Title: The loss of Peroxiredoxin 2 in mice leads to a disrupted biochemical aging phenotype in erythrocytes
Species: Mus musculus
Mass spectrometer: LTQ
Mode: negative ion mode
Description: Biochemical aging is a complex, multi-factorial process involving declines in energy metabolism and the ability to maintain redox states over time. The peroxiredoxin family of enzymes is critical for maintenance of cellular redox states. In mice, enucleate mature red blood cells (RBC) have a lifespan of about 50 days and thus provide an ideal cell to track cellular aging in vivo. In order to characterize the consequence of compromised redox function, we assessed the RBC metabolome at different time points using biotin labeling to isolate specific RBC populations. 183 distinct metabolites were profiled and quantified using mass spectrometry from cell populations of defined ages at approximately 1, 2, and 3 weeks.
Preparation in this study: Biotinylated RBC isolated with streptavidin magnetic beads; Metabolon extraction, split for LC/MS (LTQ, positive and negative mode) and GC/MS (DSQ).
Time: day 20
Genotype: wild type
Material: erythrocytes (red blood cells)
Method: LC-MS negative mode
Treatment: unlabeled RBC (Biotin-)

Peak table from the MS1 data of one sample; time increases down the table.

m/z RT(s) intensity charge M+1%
647.7 325 4.5e3 - -
610.5 325 4.3e3 - -
140.2 325 3.0e3 - -
235.3 325 1.1e4 - -
451.3 325 1.1e4 - -
393.9 325 9.9e3 - -
456.2 325 9.4e3 - -
500.4 325 8.3e3 - -
442.6 325 7.8e3 - -
411.4 325 7.6e3 - -
526.3 325 7.2e3 - -
633.4 325 6.5e3 - -
521.5 325 6.1e3 - -
520.4 325 5.8e3 - -
476.7 325 5.1e3 - -
667.8 325 5.0e3 - -
681.4 325 4.3e3 - -
838.4 325 3.8e3 - -
234.3 325 3.1e3 - -
357.3 326 9.1e3 - -
374.2 326 7.5e3 - -
244.4 326 6.3e3 - -
623.7 326 6.1e3 - -
416.3 326 6.0e3 - -
731.6 326 5.8e3 - -
127.2 326 5.7e3 - -
477.7 326 5.6e3 - -
537.1 326 5.5e3 - -
599.3 326 5.3e3 1 59
886.2 326 4.5e3 - -
245.2 326 4.3e3 - -
562.9 326 3.1e3 - -
797.2 326 2.2e3 - -
395.3 326 1.4e4 - -
582.5 326 1.3e4 - -
357.1 326 1.2e4 - -
583.3 326 9.1e3 - -
387.3 326 7.0e3 - -
552.8 326 6.2e3 - -
670.3 326 5.9e3 - -
310.5 326 5.8e3 - -
632.8 326 5.1e3 - -
694.0 326 4.6e3 - -
885.3 326 4.2e3 - -
792.8 326 3.9e3 - -
630.5 326 3.7e3 - -
644.8 326 3.6e3 - -
236.3 326 3.6e3 - -
308.4 326 3.4e3 - -
237.2 326 3.4e3 - -
224.2 326 2.4e3 - -
780.5 326 2.2e3 - -
349.3 326 1.3e4 - -
396.2 326 1.1e4 - -
441.2 326 1.0e4 - -
472.5 326 1.0e4 - -
557.3 326 7.9e3 - -
763.7 326 6.7e3 - -
870.2 326 6.6e3 - -
637.3 326 5.6e3 - -
638.5 326 5.3e3 - -
358.3 326 5.2e3 - -
384.3 326 5.0e3 - -
549.5 326 4.2e3 - -
154.4 326 3.4e3 - -
668.5 326 3.2e3 - -
440.3 327 1.2e4 - -
570.4 327 8.9e3 - -
762.6 327 8.4e3 - -
442.4 327 7.8e3 - -
392.1 327 6.2e3 - -
821.3 327 5.7e3 - -
847.8 327 5.5e3 - -
498.3 327 5.5e3 - -
414.6 327 4.9e3 - -
460.4 327 4.4e3 - -
194.3 327 3.6e3 - -
100.2 327 2.9e3 - -
735.2 327 2.0e3 - -
471.4 327 9.0e3 - -
819.6 327 8.1e3 - -
571.4 327 7.5e3 - -
443.4 327 7.4e3 - -
638.0 327 7.3e3 - -
369.1 327 7.2e3 - -
498.9 327 6.1e3 - -
493.5 327 5.6e3 - -
470.7 327 4.7e3 - -
432.5 327 4.4e3 - -
322.7 327 4.2e3 - -
448.5 327 6.2e3 - -
590.4 327 5.8e3 - -
592.5 327 5.3e3 - -
593.5 327 5.2e3 - -
290.1 327 5.0e3 - -
162.2 327 4.7e3 - -
195.2 327 4.6e3 - -
653.5 327 4.6e3 - -
203.2 327 3.7e3 - -
673.8 327 3.0e3 - -
378.4 328 1.2e4 - -
861.5 328 1.1e4 - -
664.6 328 1.1e4 - -
645.6 328 7.9e3 - -
480.7 328 6.1e3 - -
275.1 328 4.8e3 - -
477.4 328 4.3e3 - -
784.4 328 3.3e3 - -
519.6 328 1.2e4 - -
355.4 328 1.1e4 - -
681.0 328 6.3e3 - -
430.4 328 5.4e3 - -
628.4 328 5.4e3 - -
601.4 328 4.1e3 - -
699.5 328 3.7e3 - -
523.4 329 1.3e4 - -
852.5 329 9.2e3 - -
407.4 329 8.3e3 - -
421.4 329 6.6e3 - -
130.3 329 5.1e3 - -
550.5 329 4.7e3 - -
549.8 329 3.9e3 - -
688.6 329 3.3e3 - -
659.6 329 1.3e4 - -
401.5 329 1.2e4 - -
572.3 329 9.4e3 - -
391.4 329 9.0e3 - -
773.6 329 8.6e3 - -
529.2 329 7.9e3 - -
573.5 329 7.4e3 1 55
774.7 329 7.1e3 - -
377.6 329 6.0e3 - -
592.0 329 5.8e3 - -
376.3 329 5.5e3 - -
641.1 329 5.4e3 - -
879.1 329 4.5e3 - -
210.1 329 4.4e3 - -
729.4 329 1.4e4 - -
325.3 329 1.2e4 - -
468.6 329 1.2e4 - -
862.4 329 1.1e4 1 50
778.8 329 1.0e4 - -
602.2 329 9.2e3 - -
846.5 329 8.9e3 - -
805.3 329 8.5e3 - -
855.6 329 8.0e3 - -
532.1 329 5.8e3 - -
273.2 329 5.5e3 - -
262.3 329 5.2e3 - -
886.5 329 5.0e3 - -
556.4 329 4.6e3 - -
904.5 329 4.2e3 - -
705.8 329 4.0e3 - -
608.9 329 4.0e3 - -
578.3 329 3.7e3 - -
142.2 329 2.0e3 - -
691.7 330 9.3e3 1 55
374.9 330 8.7e3 - -
132.2 330 8.1e3 - -
684.8 330 6.3e3 - -
429.2 330 6.2e3 - -
531.4 330 6.1e3 - -
548.8 330 5.4e3 - -
853.4 330 4.0e3 - -
782.3 330 3.1e3 - -
697.3 330 3.0e3 - -
412.0 330 1.1e4 - -
469.3 330 8.8e3 - -
390.3 330 7.3e3 - -
231.2 330 7.2e3 - -
388.5 330 6.3e3 - -
428.3 330 6.3e3 - -
197.2 330 6.0e3 - -
462.4 330 6.0e3 - -
718.6 331 1.4e4 - -
652.1 331 1.1e4 - -
662.3 331 8.9e3 - -
653.1 331 8.8e3 - -
414.2 331 6.3e3 - -
465.3 331 6.2e3 - -
245.2 331 5.2e3 - -
750.2 331 5.1e3 - -
503.2 331 4.1e3 - -
451.4 331 3.5e3 - -
154.3 331 3.2e3 - -
733.7 331 2.6e3 - -
786.6 331 2.4e3 - -
366.4 331 1.2e4 - -
327.9 331 1.2e4 - -
419.4 331 9.7e3 - -
424.3 331 9.4e3 - -
398.5 331 8.9e3 - -
152.2 331 8.4e3 - -
591.3 331 6.4e3 - -
494.9 331 5.9e3 1 51
582.7 331 5.9e3 - -
537.6 331 5.6e3 - -
368.6 331 5.6e3 - -
120.1 331 5.3e3 - -
461.4 331 1.3e4 - -
